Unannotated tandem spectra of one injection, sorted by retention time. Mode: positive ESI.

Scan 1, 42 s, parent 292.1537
#MZ;Intensity
292.1558;100
130.0856;2
274.1211;1
274.1441;1
274.1053;1
274.1797;1
246.1104;1
260.1106;1
126.0904;1
232.0962;1
218.1170;1
232.1331;1
116.0693;1
246.0756;1

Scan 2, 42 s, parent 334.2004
#MZ;Intensity
334.2022;100
316.1235;1
316.1573;1
316.0839;1
288.0869;1
290.1769;1
317.1138;1
273.1258;1
289.1181;1
290.1383;1

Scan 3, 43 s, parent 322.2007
#MZ;Intensity
322.2021;100
304.1210;2

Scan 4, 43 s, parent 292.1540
#MZ;Intensity
292.1566;100
274.1252;3
130.0857;2
116.0693;1
274.1048;1
256.1153;1

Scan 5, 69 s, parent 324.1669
#MZ;Intensity
292.1385;100
130.0859;42
260.1119;15
274.1282;13
242.1017;6
306.0999;6
190.1069;5
224.0909;5
87.0436;4

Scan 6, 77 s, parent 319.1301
#MZ;Intensity
302.1082;100
303.1005;53
274.1114;50
302.1437;45
303.1352;45
292.1219;43
276.1324;42
246.1128;42
275.1017;36
150.8066;33
302.0716;33
274.0739;31
247.1077;22
171.0120;20

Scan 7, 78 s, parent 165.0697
#MZ;Intensity
165.0690;100
137.0598;2
147.0795;1
123.0799;1
119.0850;1
137.0954;1
141.0647;1
123.0435;1
137.0695;1
109.0639;1
105.0689;1

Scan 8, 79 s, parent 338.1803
#MZ;Intensity
321.1085;100
321.1451;35
293.1129;34
322.0931;26
307.1578;24
275.1063;22
279.0988;21
303.0976;16
294.0973;15
276.0868;12
295.1288;12
265.1186;11
277.1184;11
222.0756;10

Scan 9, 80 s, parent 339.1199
#MZ;Intensity
339.1179;100
321.1073;30
293.1138;17
321.1436;11
322.0910;6
303.0966;6
307.1577;6
279.0943;5
294.0959;5
278.1003;5
277.1176;5
275.1006;5
322.1291;5
295.1281;4

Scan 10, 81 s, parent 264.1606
#MZ;Intensity
264.1584;100
246.1103;3
232.0972;2
232.1179;2
246.0774;1
214.1077;1
247.1098;1
218.1179;1
190.0859;1
204.0665;1
219.1136;1
236.0912;1
204.1012;1
111.0983;1

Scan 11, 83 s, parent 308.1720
#MZ;Intensity
291.0986;100
291.1281;77
263.1039;40
277.0820;25
292.0814;23
292.1133;21
265.1190;20
263.1390;19
277.1402;19
277.1153;18
249.0864;17
264.0846;17
220.0952;16
265.1525;13

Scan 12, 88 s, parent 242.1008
#MZ;Intensity
242.0993;100
214.0857;2
224.0909;1
141.0652;1
182.0803;1
154.0485;1
183.0765;1
200.1044;1
214.2155;1
140.1417;1
167.0228;1
186.0527;1
75.0164;1
160.1937;1

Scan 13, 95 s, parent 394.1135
#MZ;Intensity
377.1360;100
377.0974;48
349.1052;41
349.1360;40
359.1242;33
331.1240;26
335.1229;26
363.1206;23
331.0905;17
359.0852;17
321.1066;16
303.0961;16
378.1242;15
317.1151;14

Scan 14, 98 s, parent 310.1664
#MZ;Intensity
293.1121;100
265.1168;43
293.1489;32
294.0956;29
251.1005;26
266.1024;22
275.1034;18
248.0903;16
293.0778;16
279.0973;15
250.1053;13
265.0836;12
279.1320;12
265.1537;11

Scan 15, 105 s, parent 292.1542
#MZ;Intensity
292.1549;100
274.1035;3
246.0747;2
275.1030;1
274.0705;1
246.1122;1
274.1455;1
232.0963;1
275.1394;1
149.9913;1
220.0948;1
207.8898;1

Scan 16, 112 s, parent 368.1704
#MZ;Intensity
351.1200;100
323.1257;37
351.1581;29
333.1092;26
305.1146;24
309.1072;22
337.1063;21
352.1044;13
334.0944;13
324.1094;13
333.1441;11
325.1413;11
319.0952;11
277.1193;11

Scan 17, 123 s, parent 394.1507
#MZ;Intensity
377.1367;100
349.1419;43
359.1223;36
331.1288;28
377.0981;28
363.1177;27
349.1037;27
335.1229;25
377.1739;19
317.1121;17
351.1530;16
333.1453;16
378.1179;15
360.1092;14

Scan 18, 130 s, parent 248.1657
#MZ;Intensity
248.1638;100
230.0808;2
220.0961;1
230.1177;1
202.0861;1

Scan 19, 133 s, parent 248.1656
#MZ;Intensity
248.1637;100
230.0803;3
220.0963;2
230.1149;1
202.0846;1
204.1012;1
220.1324;1
188.0695;1
174.0903;1
188.1057;1
206.0809;1
230.0447;1
220.0599;1

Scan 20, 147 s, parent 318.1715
#MZ;Intensity
318.1701;100
300.1263;2
272.1258;2
272.0880;1
290.1013;1
301.1169;1
258.0758;1
300.1610;1
300.0891;1
244.0969;1
273.1238;1
301.0816;1
286.1073;1
290.1450;1

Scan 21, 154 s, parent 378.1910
#MZ;Intensity
378.1942;100
361.1413;27
347.1263;9
333.1396;7
361.1025;7
333.1163;7
361.1783;6
317.1502;6
319.1294;6
343.1282;5
315.1323;4
305.1125;3
335.1631;3
301.1179;3

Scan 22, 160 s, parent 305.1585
#MZ;Intensity
305.1551;100
287.1374;2
287.1030;2
277.1187;1
259.1069;1
273.1243;1
287.0658;1
288.1238;1
245.0955;1
261.1253;1
273.0882;1

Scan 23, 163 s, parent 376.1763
#MZ;Intensity
376.1756;100
358.1360;8
327.1551;6
344.1848;6
358.1753;5
330.1401;4
253.1188;3
344.1225;3
331.1308;3
359.1252;2
316.1256;2
358.0959;2
235.1074;2
348.1487;2

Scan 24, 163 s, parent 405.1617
#MZ;Intensity
286.1026;100
405.1642;58
154.0606;9
256.0923;8
126.0659;5
238.0817;5

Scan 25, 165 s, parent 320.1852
#MZ;Intensity
320.1880;100
302.1426;2
302.1022;2
274.1092;2
292.1159;2
303.1359;1
260.0890;1
275.1406;1
178.0862;1
246.1119;1
302.1772;1
274.0732;1
276.1257;1
303.1013;1

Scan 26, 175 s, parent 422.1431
#MZ;Intensity
405.1700;100
405.1225;90
377.1318;48
391.1523;47
391.1086;36
363.1554;36
359.1251;35
387.1581;32
363.1175;31
377.1768;31
345.1098;30
331.1303;27
387.1117;26
345.1461;20

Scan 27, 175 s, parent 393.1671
#MZ;Intensity
393.1687;100
375.1585;21
375.1190;12
361.1426;11
347.1253;8
347.1576;8
361.1049;6
333.1469;6
333.1095;6
315.1339;4
357.1429;4
376.1378;4
319.1292;3
343.1321;3

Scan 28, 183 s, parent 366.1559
#MZ;Intensity
366.1585;100
349.1400;89
335.1242;58
321.1444;34
307.1289;32
349.1785;29
322.1273;18
331.1293;17
335.1617;16
293.1134;16
317.1139;14
350.1234;14
289.1172;13
306.1336;11

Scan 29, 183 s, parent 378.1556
#MZ;Intensity
378.1573;100
361.1406;19
361.1775;10
347.1259;8
360.1856;8
319.1309;6
347.1630;6
333.1460;5
360.1461;4
280.1900;4
346.1722;4
346.1307;4
335.1607;4
332.1115;3

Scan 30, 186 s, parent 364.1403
#MZ;Intensity
364.1409;100
347.1624;29
333.1447;23
347.1245;20
319.1289;12
333.1074;11
346.1303;10
305.1176;9
305.1502;8
332.1861;7
346.1690;7
348.1462;6
291.1331;6
319.1663;5

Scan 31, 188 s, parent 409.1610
#MZ;Intensity
391.1526;100
377.1369;79
391.1891;57
349.1377;47
363.1574;46
359.1259;32
331.1302;31
377.1750;29
335.1250;27

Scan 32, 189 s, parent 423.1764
#MZ;Intensity
405.1665;100
391.1518;79
404.2176;59
405.1285;56
359.1255;49
377.1364;44
373.1416;42
377.1733;42
363.1213;41
405.2070;38
376.1420;38
390.1935;34
379.1891;32
387.1589;32

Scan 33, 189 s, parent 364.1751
#MZ;Intensity
364.1757;100
347.1595;13
333.1445;9
347.1233;8
194.1167;5
333.1076;5
319.1278;4
305.1153;4
319.1648;3
305.1431;3
291.1325;2

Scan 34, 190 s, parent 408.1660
#MZ;Intensity
391.1488;100
408.1676;75
377.1364;64
391.1899;48
349.1406;48
363.1557;37
377.1742;35
359.1266;33
373.1374;31
335.1253;30
331.1297;23
363.1193;21
365.1751;19
303.1347;18

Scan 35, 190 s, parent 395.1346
#MZ;Intensity
395.1396;100
377.1336;25
377.1712;22
363.1546;18
363.1187;17
335.1218;11
349.1398;10
317.1095;8
359.1239;7
345.1073;6
317.1477;6
331.1242;6
321.1071;6
349.1768;5

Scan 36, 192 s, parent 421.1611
#MZ;Intensity
403.1472;100
403.1909;77
389.1284;59
389.1749;51
375.1519;50
375.1912;40
361.1404;37

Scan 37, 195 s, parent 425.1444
#MZ;Intensity
425.1409;100
407.1395;39
407.1882;34
393.1713;23
406.1464;21
365.1336;20
393.1223;20
365.1707;15
375.1212;15
379.1492;15
347.1241;13
351.1202;13
392.1392;12
389.1335;12

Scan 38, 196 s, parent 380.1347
#MZ;Intensity
380.1354;100
363.1579;72
349.1425;54
321.1457;27
363.1983;25

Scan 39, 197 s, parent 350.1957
#MZ;Intensity
350.1978;100
332.1875;6
332.1520;4
332.1144;3
304.1206;2
318.1355;2
333.1463;2
304.1567;2
290.1003;1
318.0989;1
322.1264;1
305.1514;1
290.1443;1
272.0902;1

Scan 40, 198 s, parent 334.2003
#MZ;Intensity
334.2021;100
316.1230;3
316.1560;2
288.1248;2
306.1351;2
274.1040;2
302.1056;1
316.1933;1
288.1611;1
260.1275;1
316.0845;1
302.1432;1
317.1496;1
317.1140;1

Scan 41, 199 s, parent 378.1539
#MZ;Intensity
378.1554;100
361.1752;5
361.1400;4
360.1820;4
360.1446;4
347.1243;3
347.1622;3
346.1700;3
319.1290;3
332.1136;3
360.1063;3
329.2689;2
318.1367;2
333.1449;2

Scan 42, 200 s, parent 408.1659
#MZ;Intensity
408.1657;100
391.1485;50
377.1355;34
391.1915;31
349.1416;27

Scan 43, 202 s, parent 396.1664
#MZ;Intensity
379.1513;100
365.1351;100
396.1650;86
337.1421;57
319.1293;50
351.1565;47
347.1251;43
379.1967;37
361.1411;34
323.1247;32
365.1737;29
380.1361;29
305.1125;25

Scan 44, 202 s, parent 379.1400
#MZ;Intensity
361.1389;100
361.1756;64
347.1602;63
360.1443;63
346.1343;61
347.1239;60
360.1804;51
332.1878;28
304.1543;27
173.2049;26
318.1705;25
194.1162;24
262.1060;24
196.9932;23

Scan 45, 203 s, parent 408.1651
#MZ;Intensity
408.1681;100
391.1499;74
391.1884;55
377.1358;48
377.1762;37
349.1416;32
363.1583;32
335.1266;27
331.1301;25
319.0965;19
359.1247;17
335.1622;14
349.1758;13
209.0947;13

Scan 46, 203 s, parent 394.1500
#MZ;Intensity
394.1508;100
377.1742;58
363.1568;49
377.1377;40
335.1263;27

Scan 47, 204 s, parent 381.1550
#MZ;Intensity
364.1398;100
284.1848;74
364.1775;72
350.1244;55
336.1438;37
349.1400;37
322.1299;37
346.1289;36
363.1548;35
318.1339;31
304.1178;27
332.1138;25
321.1436;21
336.1071;19

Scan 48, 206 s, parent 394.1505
#MZ;Intensity
363.1570;100
377.1727;97
377.1349;50
363.1203;43
349.1408;42
335.1629;39
331.1307;35
335.1250;35
349.1774;34
377.2122;33
321.1468;33
351.1960;32
359.1655;28
376.2123;27

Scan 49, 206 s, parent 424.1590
#MZ;Intensity
407.1879;100
393.1689;75
406.1870;59
351.1573;45
379.1515;42
406.1492;40
392.1368;38
407.1438;38
388.1414;36
393.1298;35
365.1720;35
365.1351;35
375.1581;34
362.1631;27

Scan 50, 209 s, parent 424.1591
#MZ;Intensity
407.1869;100
379.1566;68
407.1454;65
393.1693;65
406.1520;58
365.1366;55

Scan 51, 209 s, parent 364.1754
#MZ;Intensity
364.1756;100
347.1603;11
333.1447;9
347.1234;4
305.1493;4
333.1080;4
319.1276;3
319.1668;3
291.1344;2
304.1527;2
305.1125;2
315.1327;2
347.1989;2
346.1653;1

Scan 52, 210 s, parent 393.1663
#MZ;Intensity
393.1650;100
375.1584;7
361.1383;6

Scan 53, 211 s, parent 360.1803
#MZ;Intensity
360.1815;100
342.1762;1
342.1370;1
314.1422;1
332.1495;1
300.1267;1

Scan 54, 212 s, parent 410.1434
#MZ;Intensity
393.1669;100
379.1480;90
289.1544;66
337.1391;62
392.1707;57
365.1351;47
350.1214;46

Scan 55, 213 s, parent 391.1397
#MZ;Intensity
373.1777;100
373.1388;92
359.1258;76
359.1640;74
331.1312;66
345.1419;48
317.1150;27
331.1674;22
347.1612;22
317.1501;19
303.1356;19
346.1297;18
363.1608;18
347.1989;18

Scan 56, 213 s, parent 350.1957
#MZ;Intensity
350.1978;100
333.1462;30
319.1306;29
291.1354;16
305.1505;11
333.1842;10
334.1305;6
306.1312;6
319.1670;6
305.1147;5
277.1212;5
291.0984;5
333.1081;5
301.1186;5

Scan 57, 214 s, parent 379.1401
#MZ;Intensity
378.2283;100
378.1923;89
379.1882;79
379.2285;36
378.1545;22
379.1479;22
379.0979;5

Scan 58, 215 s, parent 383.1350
#MZ;Intensity
364.1395;100
365.1719;73
350.1254;62
364.1764;50
322.1281;48
351.1568;42
336.1439;40
304.1184;37
332.1151;31
365.1351;31
290.1023;26
346.1313;25
337.1413;25
308.1506;25

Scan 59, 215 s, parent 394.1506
#MZ;Intensity
363.1572;100
377.1733;95

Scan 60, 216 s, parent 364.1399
#MZ;Intensity
364.1397;100
347.1599;28
333.1437;24
347.1219;14
305.1126;13

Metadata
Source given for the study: environmental samples
MS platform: Q Exactive
Sample: material: deep seawater dissolved organic matter; setting: California Current Ecosystem, deep water (>500 m)
Project: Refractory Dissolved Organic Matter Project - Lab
